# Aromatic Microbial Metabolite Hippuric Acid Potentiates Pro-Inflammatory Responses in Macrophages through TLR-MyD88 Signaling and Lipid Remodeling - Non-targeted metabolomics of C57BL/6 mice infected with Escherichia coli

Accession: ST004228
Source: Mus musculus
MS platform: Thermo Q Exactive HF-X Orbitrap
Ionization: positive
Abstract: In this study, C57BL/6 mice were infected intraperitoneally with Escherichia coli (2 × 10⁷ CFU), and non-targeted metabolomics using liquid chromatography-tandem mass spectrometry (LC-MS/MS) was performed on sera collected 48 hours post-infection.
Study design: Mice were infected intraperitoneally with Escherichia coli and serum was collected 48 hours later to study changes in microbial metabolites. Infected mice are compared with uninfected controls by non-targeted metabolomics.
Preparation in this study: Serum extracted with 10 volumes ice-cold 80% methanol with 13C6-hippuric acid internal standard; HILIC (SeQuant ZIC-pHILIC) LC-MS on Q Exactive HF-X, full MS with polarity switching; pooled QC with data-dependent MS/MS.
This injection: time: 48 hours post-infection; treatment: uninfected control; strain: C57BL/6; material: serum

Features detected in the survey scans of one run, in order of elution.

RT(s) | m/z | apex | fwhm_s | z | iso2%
583 | 305.146 | 2.0e6 | 9 | 1 | -
584 | 114.092 | 5.1e6 | 19 | - | -
584 | 255.065 | 5.2e5 | 9 | - | -
586 | 171.113 | 6.1e6 | 12 | - | -
586 | 134.082 | 5.3e5 | 11 | - | -
586 | 365.106 | 3.8e5 | 11 | - | -
586 | 260.053 | 2.6e5 | 7 | - | -
588 | 191.067 | 1.3e6 | 8 | - | -
588 | 270.101 | 9.6e5 | 9 | 1 | -
588 | 735.663 | 2.8e5 | 7 | - | -
588 | 391.961 | 2.7e5 | 22 | - | -
589 | 212.044 | 6.1e5 | 8 | 1 | -
590 | 194.085 | 6.4e6 | 3 | - | -
590 | 130.050 | 5.6e6 | 24 | - | -
590 | 249.046 | 5.2e6 | 5 | - | -
590 | 123.085 | 3.9e5 | 82 | - | -
590 | 338.342 | 3.8e5 | 183 | - | -
590 | 692.508 | 3.0e5 | 9 | - | -
592 | 263.014 | 1.6e6 | 10 | - | -
592 | 245.039 | 6.4e5 | 10 | - | -
593 | 271.028 | 6.9e5 | 10 | - | -
593 | 89.108 | 3.8e5 | 20 | - | -
593 | 248.043 | 3.0e5 | 10 | - | -
593 | 172.072 | 2.7e5 | 14 | - | -
595 | 171.113 | 6.6e6 | 8 | - | -
595 | 194.085 | 6.2e6 | 8 | - | -
595 | 118.087 | 5.9e6 | 26 | - | -
595 | 161.129 | 2.0e6 | 11 | 1 | -
595 | 308.092 | 1.1e6 | 24 | 1 | -
595 | 175.083 | 6.0e5 | 10 | - | -
595 | 148.061 | 4.0e5 | 25 | - | -
596 | 234.078 | 1.8e6 | 26 | 1 | -
596 | 278.125 | 5.4e5 | 12 | - | -
596 | 190.993 | 4.6e5 | 9 | - | -
598 | 253.009 | 4.7e5 | 10 | - | -
598 | 231.027 | 3.9e5 | 9 | - | -
598 | 248.054 | 2.6e5 | 9 | - | -
599 | 262.104 | 4.5e6 | 9 | 1 | -
599 | 61.040 | 2.0e6 | 185 | - | -
600 | 164.074 | 1.0e6 | 11 | - | -
